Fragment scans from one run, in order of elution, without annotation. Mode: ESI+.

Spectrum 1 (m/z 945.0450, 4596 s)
| m/z | rel. int. |
|---|---|
| 928.0479 | 100 |
| 926.9486 | 49 |
| 782.5427 | 31 |
| 885.7702 | 21 |
| 783.6533 | 19 |
| 886.8717 | 13 |
| 884.8882 | 8 |
| 859.5421 | 8 |
| 870.7278 | 7 |
| 909.9011 | 6 |

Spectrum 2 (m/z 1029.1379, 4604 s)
| m/z | rel. int. |
|---|---|
| 1012.1287 | 100 |
| 1011.1420 | 68 |
| 968.8455 | 22 |
| 971.0694 | 14 |
| 944.7413 | 14 |
| 994.0265 | 11 |
| 944.1100 | 10 |
| 423.3827 | 9 |
| 390.1224 | 9 |
| 970.2648 | 8 |

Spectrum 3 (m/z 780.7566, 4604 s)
| m/z | rel. int. |
|---|---|
| 597.4855 | 100 |
| 389.3047 | 88 |
| 184.0735 | 80 |
| 146.9818 | 71 |
| 721.4732 | 62 |
| 737.5434 | 24 |
| 575.5000 | 23 |
| 392.2916 | 20 |
| 656.6322 | 17 |
| 388.2908 | 15 |

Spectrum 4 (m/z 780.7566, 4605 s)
| m/z | rel. int. |
|---|---|
| 721.5560 | 100 |
| 780.7532 | 62 |
| 392.2962 | 46 |
| 722.5178 | 38 |
| 762.6696 | 28 |
| 639.7118 | 27 |
| 420.4178 | 25 |
| 763.5886 | 20 |
| 597.6031 | 18 |
| 737.6132 | 14 |

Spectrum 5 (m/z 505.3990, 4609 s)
| m/z | rel. int. |
|---|---|
| 487.5204 | 100 |
| 488.4361 | 52 |
| 497.0282 | 41 |
| 447.3125 | 31 |
| 445.4031 | 26 |
| 469.3599 | 14 |
| 443.5431 | 12 |
| 462.4031 | 9 |
| 486.8781 | 8 |
| 448.3481 | 8 |

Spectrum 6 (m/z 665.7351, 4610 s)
| m/z | rel. int. |
|---|---|
| 665.7357 | 100 |
| 352.3936 | 16 |
| 646.7228 | 7 |
| 647.7261 | 6 |
| 353.3969 | 6 |
| 356.3880 | 2 |
| 338.3753 | 1 |
| 357.3922 | 1 |

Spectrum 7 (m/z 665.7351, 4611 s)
| m/z | rel. int. |
|---|---|
| 609.4091 | 100 |
| 647.7030 | 31 |
| 608.2550 | 22 |
| 648.6866 | 17 |
| 553.3998 | 14 |
| 646.8011 | 12 |
| 353.4225 | 4 |
| 552.4669 | 4 |
| 610.4789 | 4 |
| 542.6255 | 4 |

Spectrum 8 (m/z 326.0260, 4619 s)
| m/z | rel. int. |
|---|---|
| 266.9893 | 100 |
| 224.9789 | 51 |
| 266.0058 | 41 |
| 223.9782 | 10 |
| 222.9938 | 6 |
| 248.9734 | 3 |
| 265.0044 | 2 |

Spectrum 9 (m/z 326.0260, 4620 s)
| m/z | rel. int. |
|---|---|
| 266.0199 | 100 |
| 308.2410 | 54 |
| 267.0014 | 28 |
| 307.2294 | 28 |
| 309.2715 | 17 |
| 290.2198 | 12 |
| 268.1773 | 11 |
| 265.1799 | 11 |
| 284.2083 | 11 |
| 280.2631 | 7 |

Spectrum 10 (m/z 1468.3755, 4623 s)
| m/z | rel. int. |
|---|---|
| 1450.5936 | 100 |
| 879.1530 | 70 |
| 1142.3806 | 67 |
| 1206.5909 | 58 |
| 604.7253 | 57 |
| 1436.6544 | 49 |
| 877.6301 | 46 |
| 907.9830 | 45 |
| 1383.2413 | 39 |
| 693.6086 | 37 |

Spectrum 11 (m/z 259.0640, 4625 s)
| m/z | rel. int. |
|---|---|
| 241.1446 | 100 |
| 217.1708 | 52 |
| 242.2714 | 39 |
| 199.1899 | 27 |
| 157.0105 | 23 |
| 215.2265 | 13 |
| 177.1529 | 10 |
| 201.1014 | 10 |
| 173.1972 | 9 |
| 123.1192 | 9 |

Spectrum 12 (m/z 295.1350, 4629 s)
| m/z | rel. int. |
|---|---|
| 277.1493 | 100 |
| 237.1303 | 26 |
| 235.0607 | 17 |
| 253.0976 | 13 |
| 278.0841 | 12 |
| 179.0059 | 11 |
| 267.1883 | 8 |
| 137.0753 | 7 |
| 249.1556 | 7 |
| 221.1221 | 6 |

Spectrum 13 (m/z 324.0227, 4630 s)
| m/z | rel. int. |
|---|---|
| 306.2315 | 100 |
| 305.2669 | 62 |
| 264.1057 | 57 |
| 265.0824 | 38 |
| 307.2798 | 27 |
| 266.0365 | 15 |
| 179.0747 | 13 |
| 235.1843 | 10 |
| 239.1617 | 9 |
| 282.2015 | 9 |

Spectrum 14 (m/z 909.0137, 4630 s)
| m/z | rel. int. |
|---|---|
| 184.0733 | 100 |
| 283.0189 | 11 |
| 674.9492 | 10 |
| 400.9968 | 9 |
| 605.5500 | 8 |
| 627.5339 | 7 |
| 146.9820 | 6 |
| 625.5116 | 5 |
| 603.5290 | 5 |
| 626.5259 | 4 |

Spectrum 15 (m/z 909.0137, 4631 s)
| m/z | rel. int. |
|---|---|
| 850.9455 | 100 |
| 849.8254 | 37 |
| 627.5501 | 23 |
| 824.7427 | 18 |
| 607.7164 | 15 |
| 625.5844 | 14 |
| 649.6078 | 14 |
| 890.9828 | 13 |
| 891.8599 | 12 |
| 849.0433 | 10 |

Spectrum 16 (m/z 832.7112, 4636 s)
| m/z | rel. int. |
|---|---|
| 183.9778 | 100 |
| 814.7581 | 17 |
| 773.5953 | 16 |
| 747.5140 | 11 |
| 772.8122 | 8 |
| 815.7328 | 8 |
| 355.1603 | 7 |
| 649.7328 | 5 |
| 691.7084 | 4 |
| 184.9706 | 3 |

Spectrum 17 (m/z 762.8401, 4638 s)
| m/z | rel. int. |
|---|---|
| 184.0734 | 100 |
| 356.3888 | 26 |
| 185.0771 | 17 |
| 186.0779 | 8 |
| 100.1119 | 8 |
| 124.9999 | 4 |

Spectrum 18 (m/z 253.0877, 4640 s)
| m/z | rel. int. |
|---|---|
| 211.0086 | 100 |
| 235.1667 | 100 |
| 192.9629 | 68 |
| 194.9916 | 36 |
| 196.1663 | 29 |
| 236.1940 | 24 |
| 138.0689 | 15 |
| 168.9524 | 14 |
| 207.2028 | 13 |
| 178.1988 | 11 |

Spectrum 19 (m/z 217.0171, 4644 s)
| m/z | rel. int. |
|---|---|
| 157.0531 | 100 |
| 199.0721 | 48 |
| 173.0810 | 29 |
| 155.0881 | 24 |
| 175.1218 | 18 |
| 59.0693 | 12 |
| 114.0939 | 9 |
| 157.9934 | 6 |
| 114.9801 | 5 |
| 156.0046 | 5 |

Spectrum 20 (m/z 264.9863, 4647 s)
| m/z | rel. int. |
|---|---|
| 222.9768 | 100 |
| 223.9783 | 41 |
| 264.9868 | 40 |
| 221.9928 | 11 |
| 224.9790 | 10 |
| 247.2426 | 3 |
| 247.9719 | 3 |
| 241.9881 | 3 |

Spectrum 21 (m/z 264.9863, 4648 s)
| m/z | rel. int. |
|---|---|
| 247.1661 | 100 |
| 246.1332 | 13 |
| 205.1571 | 13 |
| 207.0861 | 10 |
| 137.1108 | 10 |
| 177.0922 | 10 |
| 149.0602 | 10 |
| 95.1236 | 10 |
| 219.1048 | 8 |
| 135.0887 | 8 |

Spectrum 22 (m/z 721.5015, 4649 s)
| m/z | rel. int. |
|---|---|
| 703.8336 | 100 |
| 184.0292 | 63 |
| 661.6086 | 54 |
| 703.0104 | 29 |
| 704.7922 | 26 |
| 663.4686 | 24 |
| 597.6587 | 24 |
| 679.2553 | 22 |
| 636.3142 | 17 |
| 580.5911 | 16 |

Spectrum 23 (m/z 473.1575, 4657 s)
| m/z | rel. int. |
|---|---|
| 237.0148 | 100 |
| 417.2233 | 63 |
| 455.4008 | 24 |
| 413.3732 | 13 |
| 415.2214 | 10 |
| 195.0091 | 7 |
| 456.2850 | 7 |
| 454.4760 | 6 |
| 388.2498 | 5 |
| 437.5297 | 5 |

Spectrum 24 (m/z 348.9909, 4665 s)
| m/z | rel. int. |
|---|---|
| 331.2973 | 100 |
| 332.2017 | 18 |
| 289.1684 | 17 |
| 291.1307 | 13 |
| 303.2493 | 13 |
| 313.3871 | 11 |
| 261.3101 | 11 |
| 233.1626 | 10 |
| 305.3314 | 10 |
| 307.2737 | 10 |

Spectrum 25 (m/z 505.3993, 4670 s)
| m/z | rel. int. |
|---|---|
| 487.4545 | 100 |
| 488.4892 | 38 |
| 445.3695 | 27 |
| 447.2738 | 27 |
| 497.1235 | 19 |
| 431.4258 | 9 |
| 469.3349 | 9 |
| 423.1764 | 9 |
| 444.7492 | 7 |
| 461.4566 | 6 |

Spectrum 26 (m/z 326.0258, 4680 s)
| m/z | rel. int. |
|---|---|
| 266.9861 | 100 |
| 224.9789 | 93 |
| 223.9947 | 45 |
| 267.0100 | 28 |
| 249.9741 | 18 |
| 98.9839 | 14 |
| 233.0365 | 14 |
| 266.0057 | 13 |
| 267.9928 | 8 |
| 153.0698 | 8 |

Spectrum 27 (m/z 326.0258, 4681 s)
| m/z | rel. int. |
|---|---|
| 266.9775 | 100 |
| 250.9708 | 27 |
| 309.2732 | 25 |
| 308.2165 | 15 |
| 197.0532 | 14 |
| 253.1579 | 11 |
| 266.3074 | 9 |
| 310.2720 | 8 |
| 133.0343 | 7 |
| 137.0429 | 6 |

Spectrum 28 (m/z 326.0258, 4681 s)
| m/z | rel. int. |
|---|---|
| 266.9895 | 100 |
| 224.9790 | 74 |
| 266.0059 | 38 |
| 223.9782 | 15 |
| 222.9936 | 6 |
| 248.9730 | 2 |
| 265.0050 | 2 |

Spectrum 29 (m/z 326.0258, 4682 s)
| m/z | rel. int. |
|---|---|
| 265.9795 | 100 |
| 308.2046 | 42 |
| 267.0257 | 34 |
| 307.2246 | 30 |
| 309.2278 | 11 |
| 263.3239 | 10 |
| 284.1576 | 8 |
| 265.0012 | 8 |
| 251.1692 | 7 |
| 268.1548 | 5 |

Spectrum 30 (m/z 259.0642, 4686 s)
| m/z | rel. int. |
|---|---|
| 241.1879 | 100 |
| 217.0870 | 70 |
| 242.1258 | 44 |
| 259.0672 | 40 |
| 177.0013 | 33 |
| 156.8082 | 29 |
| 199.0785 | 25 |
| 240.1651 | 18 |
| 223.1998 | 15 |
| 203.0223 | 14 |

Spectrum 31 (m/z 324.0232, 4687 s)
| m/z | rel. int. |
|---|---|
| 264.9871 | 100 |
| 264.0033 | 45 |
| 222.9767 | 19 |
| 179.0267 | 3 |
| 239.0003 | 2 |

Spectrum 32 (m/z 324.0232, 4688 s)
| m/z | rel. int. |
|---|---|
| 306.2477 | 100 |
| 264.0704 | 92 |
| 305.2657 | 69 |
| 265.0538 | 57 |
| 307.3210 | 32 |
| 266.0908 | 23 |
| 179.1012 | 21 |
| 282.3378 | 17 |
| 239.0460 | 16 |
| 180.0588 | 14 |

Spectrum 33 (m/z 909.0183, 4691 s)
| m/z | rel. int. |
|---|---|
| 850.9449 | 100 |
| 849.7057 | 46 |
| 627.6504 | 24 |
| 824.6655 | 23 |
| 625.5342 | 21 |
| 891.8948 | 20 |
| 823.7251 | 17 |
| 607.6457 | 16 |
| 626.6006 | 13 |
| 649.6967 | 11 |

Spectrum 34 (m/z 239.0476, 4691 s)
| m/z | rel. int. |
|---|---|
| 196.0396 | 100 |
| 116.9680 | 97 |
| 138.0005 | 85 |
| 179.0270 | 55 |
| 197.0409 | 54 |
| 180.9950 | 52 |
| 195.0361 | 44 |
| 117.9712 | 43 |
| 162.0005 | 36 |
| 182.1538 | 18 |

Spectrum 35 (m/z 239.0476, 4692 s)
| m/z | rel. int. |
|---|---|
| 179.0010 | 100 |
| 196.0184 | 56 |
| 197.0303 | 42 |
| 221.1726 | 37 |
| 195.0143 | 31 |
| 182.1896 | 10 |
| 222.2350 | 9 |
| 181.0489 | 7 |
| 133.0774 | 6 |
| 124.1620 | 5 |

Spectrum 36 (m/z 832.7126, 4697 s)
| m/z | rel. int. |
|---|---|
| 184.0196 | 100 |
| 300.3325 | 42 |
| 773.6342 | 24 |
| 814.9486 | 19 |
| 355.1487 | 8 |
| 815.7919 | 8 |
| 747.4432 | 8 |
| 772.6756 | 7 |
| 774.9266 | 6 |
| 575.5255 | 6 |

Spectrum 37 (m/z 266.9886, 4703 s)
| m/z | rel. int. |
|---|---|
| 249.1652 | 100 |
| 207.1472 | 29 |
| 248.2404 | 23 |
| 169.1548 | 21 |
| 123.0434 | 20 |
| 209.1385 | 17 |
| 250.1442 | 16 |
| 203.2602 | 13 |
| 221.2278 | 12 |
| 179.1569 | 11 |

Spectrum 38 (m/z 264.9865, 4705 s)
| m/z | rel. int. |
|---|---|
| 222.9767 | 100 |
| 264.9868 | 79 |
| 223.9782 | 33 |
| 221.9927 | 10 |
| 224.9792 | 6 |
| 247.9719 | 4 |
| 247.2423 | 3 |

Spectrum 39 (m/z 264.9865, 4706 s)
| m/z | rel. int. |
|---|---|
| 247.1725 | 100 |
| 205.1843 | 11 |
| 207.0054 | 10 |
| 229.1414 | 7 |
| 246.1978 | 6 |
| 223.0469 | 6 |
| 248.1668 | 6 |
| 191.0424 | 6 |
| 123.0798 | 6 |
| 149.0506 | 6 |

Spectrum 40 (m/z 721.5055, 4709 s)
| m/z | rel. int. |
|---|---|
| 703.6548 | 100 |
| 661.5068 | 85 |
| 184.0489 | 63 |
| 704.7109 | 42 |
| 636.2333 | 34 |
| 702.8556 | 33 |
| 662.7840 | 33 |
| 597.6309 | 33 |
| 663.8347 | 32 |
| 580.8117 | 30 |

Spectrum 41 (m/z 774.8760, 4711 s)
| m/z | rel. int. |
|---|---|
| 774.8790 | 100 |
| 184.0736 | 2 |

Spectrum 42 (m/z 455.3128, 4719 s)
| m/z | rel. int. |
|---|---|
| 437.3698 | 100 |
| 395.2885 | 60 |
| 397.2500 | 43 |
| 438.3318 | 31 |
| 371.2463 | 21 |
| 359.1928 | 19 |
| 373.1137 | 19 |
| 323.3172 | 16 |
| 329.2433 | 14 |
| 381.2831 | 13 |

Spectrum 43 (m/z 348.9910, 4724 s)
| m/z | rel. int. |
|---|---|
| 331.3322 | 100 |
| 289.1307 | 32 |
| 291.2014 | 28 |
| 313.3559 | 18 |
| 267.0674 | 17 |
| 332.2929 | 13 |
| 261.2305 | 13 |
| 307.1302 | 12 |
| 303.2131 | 11 |
| 223.2698 | 8 |

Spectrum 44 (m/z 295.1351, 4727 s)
| m/z | rel. int. |
|---|---|
| 277.1720 | 100 |
| 237.1098 | 20 |
| 235.1662 | 17 |
| 278.1782 | 12 |
| 179.0725 | 10 |
| 276.1037 | 8 |
| 123.0013 | 8 |
| 259.2088 | 7 |
| 253.1016 | 7 |
| 207.0631 | 6 |

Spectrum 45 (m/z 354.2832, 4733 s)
| m/z | rel. int. |
|---|---|
| 103.0127 | 100 |
| 175.0229 | 49 |
| 337.2378 | 30 |
| 336.2554 | 23 |
| 296.2096 | 6 |
| 294.2325 | 5 |
| 295.1837 | 3 |
| 312.2356 | 2 |
| 280.2231 | 2 |

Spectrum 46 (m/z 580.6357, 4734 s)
| m/z | rel. int. |
|---|---|
| 562.6618 | 100 |
| 563.6658 | 71 |
| 521.4255 | 19 |
| 520.5234 | 18 |
| 523.2732 | 14 |
| 522.3707 | 12 |
| 495.2981 | 11 |
| 496.1944 | 11 |
| 544.5865 | 11 |
| 545.6442 | 8 |

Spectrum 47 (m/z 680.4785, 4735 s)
| m/z | rel. int. |
|---|---|
| 662.4886 | 100 |
| 663.4846 | 52 |
| 624.4748 | 29 |
| 622.3644 | 28 |
| 620.3861 | 21 |
| 595.5516 | 20 |
| 623.3140 | 19 |
| 621.3472 | 13 |
| 637.2776 | 11 |
| 561.6835 | 8 |

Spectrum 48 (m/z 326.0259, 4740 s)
| m/z | rel. int. |
|---|---|
| 266.9895 | 100 |
| 224.9790 | 54 |
| 266.0060 | 38 |
| 223.9783 | 11 |
| 222.9937 | 6 |
| 265.0051 | 3 |
| 248.9740 | 2 |

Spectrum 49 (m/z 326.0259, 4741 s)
| m/z | rel. int. |
|---|---|
| 265.9771 | 100 |
| 308.2437 | 36 |
| 307.2161 | 25 |
| 267.0419 | 22 |
| 309.2355 | 15 |
| 265.0438 | 8 |
| 284.2584 | 6 |
| 268.1041 | 5 |
| 283.1064 | 4 |
| 238.0428 | 4 |

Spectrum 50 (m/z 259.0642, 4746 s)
| m/z | rel. int. |
|---|---|
| 217.0517 | 100 |
| 241.2063 | 90 |
| 157.0096 | 56 |
| 199.1207 | 38 |
| 242.2125 | 33 |
| 215.9961 | 28 |
| 213.1720 | 27 |
| 189.1746 | 23 |
| 177.0742 | 18 |
| 146.9120 | 16 |

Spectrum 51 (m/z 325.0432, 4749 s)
| m/z | rel. int. |
|---|---|
| 265.0367 | 100 |
| 307.3084 | 81 |
| 267.0862 | 31 |
| 266.0162 | 30 |
| 306.2704 | 20 |
| 289.2742 | 14 |
| 181.0815 | 12 |
| 283.2148 | 11 |
| 251.1881 | 11 |
| 193.1759 | 10 |

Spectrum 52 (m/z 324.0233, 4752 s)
| m/z | rel. int. |
|---|---|
| 306.2192 | 100 |
| 264.0439 | 79 |
| 305.2365 | 65 |
| 265.0222 | 53 |
| 307.2393 | 24 |
| 263.1703 | 21 |
| 266.1169 | 19 |
| 180.0211 | 18 |
| 179.0054 | 18 |
| 239.0324 | 16 |

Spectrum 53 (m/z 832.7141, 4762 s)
| m/z | rel. int. |
|---|---|
| 184.0041 | 100 |
| 773.6493 | 26 |
| 814.6713 | 19 |
| 815.7047 | 14 |
| 774.4752 | 10 |
| 772.7570 | 9 |
| 561.6679 | 7 |
| 355.1353 | 7 |
| 747.2115 | 7 |
| 185.0031 | 5 |

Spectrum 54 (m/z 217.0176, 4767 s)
| m/z | rel. int. |
|---|---|
| 157.0176 | 100 |
| 199.1048 | 47 |
| 155.0379 | 38 |
| 173.0350 | 37 |
| 175.0545 | 15 |
| 59.0017 | 12 |
| 189.1213 | 9 |
| 161.1218 | 8 |
| 159.1682 | 7 |
| 175.9733 | 7 |

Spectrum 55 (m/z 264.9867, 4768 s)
| m/z | rel. int. |
|---|---|
| 222.9768 | 100 |
| 264.9869 | 43 |
| 223.9783 | 36 |
| 221.9927 | 8 |
| 224.9789 | 6 |

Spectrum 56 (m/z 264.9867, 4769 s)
| m/z | rel. int. |
|---|---|
| 247.2124 | 100 |
| 207.1143 | 15 |
| 246.2315 | 14 |
| 205.2073 | 10 |
| 223.2448 | 7 |
| 149.0901 | 6 |
| 137.0773 | 6 |
| 181.1989 | 6 |
| 111.0700 | 5 |
| 219.2250 | 5 |

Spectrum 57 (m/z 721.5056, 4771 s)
| m/z | rel. int. |
|---|---|
| 703.6475 | 100 |
| 184.0205 | 78 |
| 661.2704 | 78 |
| 704.6555 | 47 |
| 597.5697 | 37 |
| 685.8177 | 33 |
| 637.2126 | 31 |
| 702.8683 | 30 |
| 636.4061 | 26 |
| 663.3356 | 20 |

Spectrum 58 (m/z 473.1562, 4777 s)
| m/z | rel. int. |
|---|---|
| 195.0360 | 100 |
| 361.1569 | 65 |
| 417.2192 | 51 |
| 237.0832 | 22 |
| 116.9679 | 21 |
| 305.0942 | 15 |
| 296.9412 | 11 |
| 104.9923 | 8 |
| 103.0748 | 6 |
| 181.0838 | 6 |

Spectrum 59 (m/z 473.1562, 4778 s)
| m/z | rel. int. |
|---|---|
| 237.0811 | 100 |
| 417.3130 | 74 |
| 455.4162 | 27 |
| 415.3324 | 12 |
| 413.3187 | 11 |
| 454.4498 | 8 |
| 456.4023 | 7 |
| 195.0435 | 6 |
| 416.6742 | 5 |
| 437.3994 | 5 |

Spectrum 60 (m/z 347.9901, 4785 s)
| m/z | rel. int. |
|---|---|
| 95.0850 | 100 |
| 123.0805 | 81 |
| 184.9854 | 70 |
| 261.1451 | 65 |
| 137.0956 | 55 |
| 288.9802 | 45 |
| 331.2361 | 44 |
| 104.9922 | 42 |
| 109.1013 | 41 |
| 111.0804 | 40 |

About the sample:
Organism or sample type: Homo sapiens
Acquired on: LTQ Orbitrap Velos
Treatment: icMERS-CoV infection
Method: lipidomics, positive mode
Time: 0 hours
Material: Calu-3 2B4 cells
Title: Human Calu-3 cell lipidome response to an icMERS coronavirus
